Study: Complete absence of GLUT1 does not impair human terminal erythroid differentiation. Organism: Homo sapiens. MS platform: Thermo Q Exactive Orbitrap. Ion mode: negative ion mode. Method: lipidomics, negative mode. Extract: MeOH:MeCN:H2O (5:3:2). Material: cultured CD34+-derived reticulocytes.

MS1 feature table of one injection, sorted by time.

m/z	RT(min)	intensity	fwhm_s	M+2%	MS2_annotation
759.566	3.18	7.0e6	3	11
762.540	3.18	5.9e5	3	-
685.527	3.18	4.5e5	3	-
325.311	3.18	4.0e5	4	-
823.551	3.18	3.9e5	5	-
758.499	3.18	2.3e5	6	-
841.570	3.18	2.2e5	3	-
764.523	3.19	5.9e5	8	-
735.522	3.19	2.3e5	2	-
860.545	3.19	1.3e6	3	-	C48H80NO10P [M-H]-
760.515	3.19	1.1e6	3	-
884.602	3.19	3.3e5	5	-
856.512	3.19	2.6e5	3	-
439.379	3.19	2.2e5	4	-
695.465	3.19	1.7e5	5	-
885.550	3.20	1.7e7	3	17
834.529	3.20	6.9e6	3	-	C46H78NO10P [M-H]-
655.422	3.20	2.8e6	3	8
223.028	3.20	1.9e6	4	-
239.059	3.20	9.8e5	4	-
747.518	3.20	8.3e5	3	15	PG 34:1, C40H77O10P [M-H]-
1270.760	3.20	3.2e5	3	36
798.535	3.20	2.9e5	8	-
224.027	3.20	2.8e5	3	-
445.368	3.20	2.2e5	3	-
967.551	3.20	2.1e5	3	-
225.025	3.20	1.7e5	4	-
810.529	3.22	9.6e7	3	-
747.566	3.22	1.8e6	3	12
910.455	3.22	6.9e5	3	22
911.565	3.22	4.1e5	3	-
873.565	3.22	2.6e5	4	-
1223.760	3.22	2.2e5	3	-
985.476	3.22	2.2e5	3	-
202.634	3.22	2.1e5	3	-
908.499	3.22	1.7e5	4	-
409.311	3.23	6.7e6	3	5
786.530	3.23	3.2e6	4	-	PS 36:2, C42H78NO10P [M-H]-
832.511	3.23	2.2e6	4	-
824.545	3.23	1.7e6	4	-	C45H79NO10P-
927.470	3.23	5.3e5	4	26
926.470	3.23	4.7e5	4	-
797.534	3.23	3.3e5	3	-
734.478	3.23	3.2e5	3	-
895.506	3.23	3.0e5	4	-
782.534	3.23	2.2e5	14	-
848.485	3.23	2.0e5	3	34
785.580	3.23	1.7e5	4	-
710.477	3.24	1.1e6	3	-
773.534	3.24	6.2e5	3	20
136.890	3.24	2.0e5	14	-
812.540	3.25	1.4e7	6	-
365.342	3.25	2.1e6	3	-
862.560	3.25	2.0e6	4	-
339.327	3.25	2.0e6	3	-
1119.714	3.25	6.6e5	3	-
858.525	3.25	3.8e5	5	-
773.583	3.25	2.4e5	3	-
760.490	3.25	2.1e5	4	-
841.535	3.25	1.9e5	3	-
836.544	3.26	1.1e7	5	-
888.569	3.26	1.3e6	7	-
141.016	3.26	4.5e5	5	-
799.548	3.26	2.0e5	7	-
761.581	3.27	4.2e7	4	12
764.552	3.27	4.4e6	4	-
687.543	3.27	2.5e6	4	10
736.493	3.27	2.4e6	5	-	PE 36:5, C41H72NO8P [M-H]-
737.537	3.27	1.7e6	4	-
913.581	3.27	7.5e5	4	-	PI 40:4, C49H87O13P [M-H]-
796.549	3.27	5.3e5	4	-
453.395	3.27	2.4e5	5	-
938.547	3.27	1.9e5	5	-
850.561	3.27	1.7e5	6	-
838.560	3.29	1.2e7	5	-
864.576	3.29	4.0e6	5	-	C46H80NO8P [M+CH3COO]-
787.597	3.29	3.7e6	4	-
593.122	3.29	5.5e5	5	-
313.078	3.29	5.5e5	15	-
724.494	3.29	5.4e5	5	-
686.477	3.29	3.3e5	5	-
867.550	3.29	3.1e5	4	-
723.497	3.29	3.0e5	5	-
549.525	3.29	2.3e5	6	-
1207.765	3.29	1.9e5	5	-
816.576	3.32	6.0e7	4	-	PC 34:2, C42H80NO8P [M+CH3COO]-
840.575	3.32	5.7e7	4	-
762.508	3.32	9.0e6	5	-
1255.770	3.32	3.2e6	4	-
843.550	3.32	2.7e6	5	-
915.599	3.32	2.3e6	4	-
712.492	3.32	1.6e6	4	-
1191.771	3.32	1.3e6	4	40
802.560	3.32	1.3e6	6	-
826.560	3.32	1.1e6	7	-
922.579	3.32	8.3e5	5	-
794.533	3.32	7.9e5	5	-
743.542	3.32	7.9e5	4	-
287.995	3.32	7.0e5	89	-
353.342	3.32	5.6e5	5	-
890.591	3.32	5.6e5	5	-
1189.757	3.32	4.6e5	5	-
1270.760	3.32	3.4e5	4	-
533.352	3.32	3.1e5	13	-
775.597	3.32	2.9e5	4	-
535.407	3.32	2.8e5	19	-
852.574	3.32	2.6e5	5	-
671.466	3.32	2.1e5	4	-
158.938	3.32	1.9e5	4	-
738.508	3.34	5.8e7	4	17
866.591	3.34	6.5e6	5	-
788.522	3.34	3.1e6	6	-
819.550	3.34	2.8e6	4	-
134.893	3.34	5.2e5	19	-
1252.751	3.34	3.4e5	4	-
869.566	3.34	3.1e5	5	-
290.969	3.34	2.6e5	16	-
764.523	3.36	3.3e7	4	-
714.508	3.36	6.0e6	5	-	PE 34:2, C39H74NO8P [M-H]-
845.564	3.36	1.3e6	5	-
854.591	3.36	1.1e6	6	32	C47H85NO10P-
165.040	3.36	1.0e6	9	-
892.607	3.36	8.2e5	6	-
149.008	3.36	5.2e5	10	-
924.593	3.36	4.8e5	5	-
1499.082	3.36	2.5e5	5	-
815.541	3.36	2.0e5	4	-
826.597	3.38	6.3e6	4	-
746.513	3.38	3.3e6	5	-
850.597	3.38	2.9e6	5	-
367.358	3.38	1.6e6	5	-
824.581	3.38	1.6e6	5	-
789.612	3.38	1.2e6	5	-
830.592	3.38	9.6e5	5	-
876.612	3.38	8.0e5	6	-
805.578	3.38	6.9e5	6	-
829.573	3.38	4.6e5	5	-
874.577	3.38	2.3e5	6	-
230.139	3.38	1.6e5	140	-
818.592	3.40	7.2e7	5	14
722.513	3.40	2.0e7	4	-
852.612	3.40	1.0e7	5	-
1175.776	3.40	7.5e6	4	-
790.539	3.40	4.5e6	6	-	PE 40:6, C45H78NO8P [M-H]-
821.566	3.40	2.8e6	4	13
772.528	3.40	2.5e6	5	-
1238.772	3.40	1.8e6	4	-
744.553	3.40	1.7e6	5	-
752.523	3.40	1.2e6	4	-	PE 37:4, C42H76NO8P [M-H]-
900.594	3.40	1.1e6	6	-
796.548	3.40	5.7e5	5	-
815.629	3.40	4.5e5	5	-
591.572	3.40	2.2e5	5	-
838.597	3.40	1.9e5	6	-
250.144	3.40	1.8e5	6	-
748.528	3.42	2.6e7	5	-
844.607	3.42	1.6e7	4	-	PC 36:2, C44H84NO8P [M+CH3COO]-
868.607	3.42	1.4e7	6	-	PC 38:4, C46H84NO8P [M+CH3COO]-
716.523	3.42	8.0e6	5	-	PE 34:1, C39H76NO8P [M-H]-
724.525	3.42	2.3e6	5	-
894.623	3.42	1.2e6	5	-
239.059	3.42	1.1e6	16	-
847.581	3.42	7.8e5	6	-
871.581	3.42	7.7e5	5	-
305.197	3.42	6.7e5	22	-
841.646	3.42	5.5e5	5	-
547.422	3.42	4.4e5	18	-
950.610	3.42	3.7e5	5	-
381.374	3.42	3.1e5	5	-
926.608	3.42	3.0e5	6	-
766.539	3.44	4.7e7	4	13
792.554	3.44	5.1e6	5	-	PE 40:5, C45H80NO8P [M-H]-
742.539	3.44	4.7e6	4	-
533.406	3.44	2.9e6	19	-
867.660	3.44	2.2e6	3	-
473.385	3.44	1.3e6	19	-
736.529	3.44	1.3e6	6	13
878.628	3.44	1.3e6	8	-
833.608	3.44	9.2e5	4	-
829.536	3.44	8.1e5	3	-
848.542	3.44	7.8e5	4	-
803.601	3.44	5.9e5	6	-
593.373	3.44	3.3e5	15	-
840.613	3.44	2.7e5	5	-
866.464	3.44	2.2e5	7	-
804.613	3.46	8.0e6	3	12
774.544	3.46	4.5e6	5	-
828.611	3.46	1.2e6	7	-
807.588	3.46	8.0e5	4	-
762.544	3.46	3.5e5	4	-
800.560	3.46	3.4e5	4	-
873.595	3.46	3.4e5	7	-
730.576	3.46	2.2e5	3	-
854.628	3.47	8.1e6	4	15
830.628	3.47	3.9e6	4	-	C46H89NO9P-
880.644	3.47	2.6e6	5	-
700.529	3.47	2.0e6	5	-	C39H76NO7P [M-H]-
896.639	3.47	1.3e6	4	18
857.602	3.47	9.2e5	5	-
893.677	3.47	3.5e5	4	-
883.618	3.47	2.7e5	6	-
297.047	3.47	2.7e5	17	-
702.540	3.47	2.7e5	3	-
225.025	3.47	2.1e5	12	-
936.631	3.47	2.0e5	4	-
750.544	3.49	3.1e7	5	18
776.560	3.49	9.9e6	5	-	C45H80NO7P [M-H]-
846.624	3.49	7.0e6	4	16
794.571	3.49	3.9e6	4	14
726.545	3.49	1.9e6	4	-	C41H77NO7P-
843.660	3.49	1.3e6	4	14
813.541	3.49	9.1e5	4	-
849.597	3.49	6.2e5	4	-
832.548	3.49	5.7e5	6	20
395.389	3.49	3.1e5	4	-
617.482	3.49	2.7e5	18	-
835.524	3.49	2.6e5	4	-
823.581	3.49	2.6e5	4	-
850.470	3.49	2.3e5	4	-
633.619	3.49	2.1e5	4	-
858.563	3.49	2.0e5	4	-
928.629	3.49	1.8e5	6	-
772.587	3.49	1.7e5	3	-
548.425	3.49	1.6e5	19	-
869.676	3.51	8.3e6	4	-
872.649	3.51	1.6e6	3	-
744.555	3.51	1.2e6	4	-
845.632	3.51	8.8e5	3	-
764.560	3.51	6.7e5	4	23
906.660	3.51	5.0e5	4	-
802.575	3.51	4.9e5	2	-
795.634	3.51	3.7e5	2	-
951.680	3.51	2.7e5	3	-
895.692	3.52	8.5e5	4	-
820.591	3.52	3.5e5	3	-
859.616	3.52	2.0e5	6	-
882.659	3.53	1.2e6	4	15
899.661	3.53	1.7e5	4	-
755.579	3.53	1.6e5	4	-
778.576	3.54	9.6e6	3	24
832.644	3.54	6.1e5	3	15
863.554	3.54	2.5e5	3	-
860.579	3.54	2.5e5	2	21
676.589	3.55	2.4e5	2	-
728.561	3.55	4.9e5	2	-
679.565	3.55	2.5e5	3	17
885.634	3.55	2.5e5	4	-
797.590	3.55	1.6e5	2	-
871.692	3.56	4.7e6	3	16
874.666	3.56	1.3e6	3	15
847.648	3.56	7.2e5	3	48
908.676	3.56	7.2e5	3	18
804.586	3.56	2.1e5	3	-
797.652	3.56	2.1e5	3	-
911.650	3.56	2.1e5	3	-
953.695	3.56	1.7e5	3	-
702.604	3.57	8.1e5	3	11
705.579	3.57	7.1e5	3	12
678.561	3.57	2.7e5	2	-
934.692	3.57	4.1e5	3	-
897.708	3.58	3.7e5	3	18
704.621	3.63	1.0e6	3	-
707.595	3.63	9.1e5	3	-
680.577	3.63	4.6e5	3	32
936.708	3.63	2.9e5	3	21
706.632	3.66	1.7e5	5	-
701.595	3.81	5.7e5	16	-
715.611	3.88	2.1e5	19	-
325.185	4.09	1.7e5	67	-
165.837	4.29	3.8e5	58	-
163.839	4.29	3.6e5	58	-
162.842	4.29	2.4e5	51	-
389.310	4.29	1.5e6	86	-
411.158	4.31	4.3e5	61	-
164.839	4.31	2.3e5	51	-
509.362	4.31	2.0e5	59	-
436.206	4.49	3.3e5	74	-
435.203	4.56	1.2e6	74	-
477.250	4.56	3.6e5	74	-
225.926	4.57	3.2e5	61	-
525.250	4.57	2.9e5	75	-
198.907	4.70	1.7e5	56	-
209.949	4.71	2.5e6	46	14
240.970	4.71	3.0e5	42	50
216.880	4.72	3.5e5	44	-
189.861	4.72	2.7e5	54	-
191.858	4.72	2.1e5	52	-
218.876	4.72	2.0e5	43	-
243.899	4.73	1.9e6	26	-
217.003	4.73	1.7e6	4	1
245.895	4.73	6.9e5	24	13
170.832	4.73	6.4e5	4	57
168.835	4.73	4.1e5	4	-
192.958	4.73	1.7e5	4	-
234.976	4.74	1.3e6	6	38
201.025	4.74	7.2e5	4	14
141.016	4.75	2.6e6	9	1
158.975	4.75	1.7e6	11	3
305.024	4.75	2.1e5	3	-
223.020	4.75	2.0e5	3	-
159.975	4.75	1.9e5	10	-
143.990	4.75	1.8e5	3	-
198.897	4.78	4.7e5	3	-
200.892	4.79	4.0e5	3	-
276.875	4.79	5.5e5	3	-
378.242	4.80	3.1e5	5	-
810.530	4.80	3.1e5	6	23
